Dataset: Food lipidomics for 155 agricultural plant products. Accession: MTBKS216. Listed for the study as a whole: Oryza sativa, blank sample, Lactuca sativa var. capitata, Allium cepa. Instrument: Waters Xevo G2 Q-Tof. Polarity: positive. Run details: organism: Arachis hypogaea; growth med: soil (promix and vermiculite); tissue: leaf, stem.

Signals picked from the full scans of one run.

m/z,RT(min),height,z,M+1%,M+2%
536.425,10.49,4.1e2,-,-,-
917.897,10.49,8.2e2,-,-,-
926.883,10.49,5.5e2,-,-,-
716.532,10.49,3.6e2,-,-,-
912.859,10.49,3.4e2,-,-,-
190.954,10.50,8.6e2,-,-,-
1005.762,10.50,5.2e2,-,-,-
942.886,10.50,3.9e2,-,-,-
139.122,10.50,3.9e2,-,-,-
865.836,10.50,3.5e2,-,-,-
976.875,10.50,1.1e3,-,-,-
957.913,10.50,7.1e2,-,-,-
980.934,10.50,4.0e2,-,-,-
955.904,10.51,9.0e2,-,-,-
190.959,10.51,8.1e2,-,-,-
188.957,10.51,7.8e2,-,-,-
207.160,10.51,6.0e2,-,-,-
1024.918,10.51,5.1e2,-,-,-
980.876,10.51,5.0e2,-,-,-
949.915,10.51,4.7e2,-,-,-
167.036,10.51,4.3e2,-,-,-
866.871,10.52,5.0e2,-,-,-
552.553,10.52,3.7e2,-,-,-
169.134,10.52,1.1e3,-,-,-
719.740,10.52,6.9e2,-,-,-
338.345,10.52,3.9e2,-,-,-
851.831,10.53,7.4e2,-,-,-
688.492,10.53,4.2e2,-,-,-
850.812,10.53,7.8e2,-,-,-
1021.935,10.53,6.2e2,-,-,-
392.279,10.53,5.8e2,-,-,-
569.587,10.53,5.0e2,-,-,-
1067.756,10.53,3.7e2,-,-,-
826.825,10.54,1.2e3,-,-,-
151.127,10.54,4.7e2,-,-,-
568.580,10.54,6.3e2,-,-,-
619.608,10.54,4.8e2,-,-,-
1024.942,10.54,4.0e2,-,-,-
1019.928,10.55,7.9e2,-,-,-
758.573,10.55,6.5e2,-,-,-
965.717,10.55,3.8e2,-,-,-
1025.922,10.55,3.6e2,-,-,-
695.449,10.55,3.6e2,-,-,-
1068.779,10.56,4.4e2,1,94,-
156.136,10.56,4.3e2,-,-,-
167.039,10.56,3.5e2,-,-,-
575.506,10.56,3.3e2,-,-,-
850.841,10.56,1.0e3,-,-,-
190.955,10.56,7.3e2,-,-,-
1006.924,10.56,3.9e2,-,-,-
782.560,10.56,3.5e2,-,-,-
986.913,10.57,1.8e3,1,78,-
450.343,10.57,4.6e2,-,-,-
1021.951,10.57,4.1e2,-,-,-
701.712,10.57,5.8e2,-,-,-
1067.780,10.57,5.0e2,-,-,-
551.557,10.57,4.1e2,-,-,-
1069.749,10.57,3.6e2,-,-,-
851.841,10.58,4.9e2,-,-,-
738.701,10.58,5.1e2,-,-,-
128.108,10.58,5.0e2,-,-,-
910.529,10.58,3.3e2,-,-,-
125.111,10.58,3.2e2,-,-,-
536.437,10.59,4.3e2,-,-,-
876.813,10.59,4.0e2,-,-,-
894.547,10.59,3.7e2,-,-,-
207.158,10.59,3.6e2,-,-,-
427.375,10.59,6.3e2,-,-,-
1008.939,10.59,5.1e2,-,-,-
715.516,10.59,3.2e2,-,-,-
1014.947,10.59,8.6e2,-,-,-
1459.391,10.59,7.4e2,-,-,-
301.214,10.59,6.2e2,-,-,-
893.520,10.59,4.9e2,-,-,-
155.120,10.59,4.6e2,-,-,-
988.917,10.59,4.2e2,-,-,-
780.750,10.59,3.9e2,-,-,-
981.901,10.60,4.0e2,-,-,-
199.170,10.60,5.1e2,-,-,-
171.147,10.60,4.5e2,-,-,-
139.115,10.60,3.6e2,-,-,-
169.131,10.61,9.2e2,-,-,-
968.911,10.61,8.4e2,-,-,-
720.734,10.61,5.1e2,-,-,-
1054.941,10.61,3.7e2,-,-,-
410.380,10.61,1.3e3,-,-,-
980.920,10.61,1.2e3,-,-,-
871.590,10.61,5.5e2,-,-,-
937.880,10.61,4.5e2,-,-,-
701.719,10.61,3.5e2,-,-,-
279.163,10.62,5.9e2,-,-,-
758.561,10.62,5.1e2,-,-,-
850.807,10.62,7.9e2,-,-,-
167.036,10.62,4.8e2,-,-,-
392.290,10.63,6.1e2,-,-,-
415.424,10.63,5.2e2,-,-,-
772.797,10.63,1.3e3,1,56,-
739.715,10.63,4.7e2,-,-,-
893.538,10.63,4.0e2,-,-,-
976.909,10.64,7.3e2,-,-,-
1004.962,10.64,3.7e2,-,-,-
1459.380,10.64,4.8e2,1,108,-
912.875,10.65,1.2e3,1,68,-
848.835,10.65,8.1e2,-,-,-
979.926,10.65,6.7e2,-,-,-
114.094,10.65,4.9e2,-,-,-
301.218,10.65,7.6e2,-,-,-
125.107,10.65,4.4e2,-,-,-
358.364,10.65,3.5e2,-,-,-
852.836,10.66,6.7e2,-,-,-
908.843,10.66,6.0e2,1,42,-
850.837,10.66,5.1e2,-,-,-
719.737,10.66,3.7e2,-,-,-
975.919,10.66,1.4e3,1,51,-
738.713,10.66,9.6e2,-,-,-
714.505,10.66,5.2e2,-,-,-
716.522,10.67,4.5e2,-,-,-
129.103,10.67,7.8e2,-,-,-
1459.400,10.67,7.2e2,-,-,-
937.894,10.67,1.0e3,-,-,-
739.696,10.67,5.7e2,-,-,-
338.344,10.68,4.1e2,-,-,-
691.507,10.68,3.8e2,-,-,-
427.378,10.68,7.8e2,-,-,-
1127.080,10.68,6.3e2,-,-,-
279.159,10.68,5.5e2,-,-,-
151.124,10.68,4.3e2,-,-,-
251.181,10.68,3.5e2,-,-,-
967.899,10.69,1.1e3,-,-,-
128.108,10.69,4.7e2,-,-,-
198.159,10.69,3.3e2,-,-,-
147.934,10.69,8.7e2,-,-,-
171.144,10.69,7.0e2,-,-,-
912.898,10.69,6.0e2,-,-,-
758.574,10.69,5.1e2,-,-,-
1015.940,10.69,3.3e2,-,-,-
916.892,10.70,5.1e2,-,-,-
912.868,10.70,1.0e3,-,-,-
450.353,10.70,7.2e2,-,-,-
151.121,10.70,4.0e2,-,-,-
338.336,10.71,4.1e2,-,-,-
865.845,10.71,6.8e2,-,-,-
155.118,10.71,4.8e2,-,-,-
966.882,10.71,3.7e2,-,-,-
1217.936,10.71,3.5e2,-,-,-
156.137,10.71,5.9e2,-,-,-
199.166,10.71,3.4e2,-,-,-
536.446,10.71,3.4e2,-,-,-
149.024,10.72,1.1e3,-,-,-
864.857,10.72,8.8e2,-,-,-
392.284,10.72,5.4e2,-,-,-
139.123,10.72,4.6e2,-,-,-
937.910,10.72,1.4e3,-,-,-
1039.938,10.72,3.7e2,-,-,-
980.928,10.72,3.6e2,-,-,-
449.353,10.72,3.6e2,-,-,-
850.811,10.72,3.3e2,-,-,-
1127.060,10.73,1.6e3,-,-,-
207.161,10.73,4.0e2,-,-,-
1129.076,10.73,9.4e2,-,-,-
167.036,10.73,3.7e2,-,-,-
691.521,10.73,3.4e2,-,-,-
1038.944,10.74,1.0e3,-,-,-
956.915,10.74,7.6e2,-,-,-
955.900,10.74,6.3e2,-,-,-
188.958,10.74,9.0e2,-,-,-
301.214,10.75,6.2e2,-,-,-
1005.748,10.75,3.4e2,-,-,-
744.765,10.75,8.1e2,-,-,-
865.863,10.75,3.6e2,-,-,-
909.853,10.76,6.8e2,-,-,-
536.436,10.76,3.5e2,-,-,-
183.149,10.76,4.2e2,-,-,-
811.649,10.76,4.2e2,-,-,-
956.904,10.76,4.0e2,-,-,-
745.771,10.77,4.0e2,-,-,-
1003.743,10.77,3.4e2,-,-,-
690.504,10.77,7.8e2,-,-,-
962.910,10.77,7.3e2,-,-,-
916.852,10.77,4.9e2,-,-,-
1001.928,10.78,5.1e2,-,-,-
338.339,10.78,4.7e2,-,-,-
142.121,10.78,3.5e2,-,-,-
1080.973,10.78,3.4e2,-,-,-
758.566,10.79,8.7e2,1,36,-
893.518,10.79,5.3e2,-,-,-
950.902,10.79,3.7e2,-,-,-
878.802,10.79,3.5e2,-,-,-
811.635,10.79,3.3e2,-,-,-
915.892,10.79,7.6e2,-,-,-
1000.948,10.79,4.0e2,-,-,-
962.926,10.80,5.3e2,-,-,-
854.869,10.80,3.8e2,-,-,-
714.514,10.82,7.0e2,-,-,-
872.576,10.82,5.7e2,-,-,-
1026.958,10.82,4.8e2,-,-,-
1085.977,10.82,3.5e2,-,-,-
915.855,10.82,3.4e2,-,-,-
409.383,10.82,9.8e2,-,-,-
1000.913,10.82,4.1e2,-,-,-
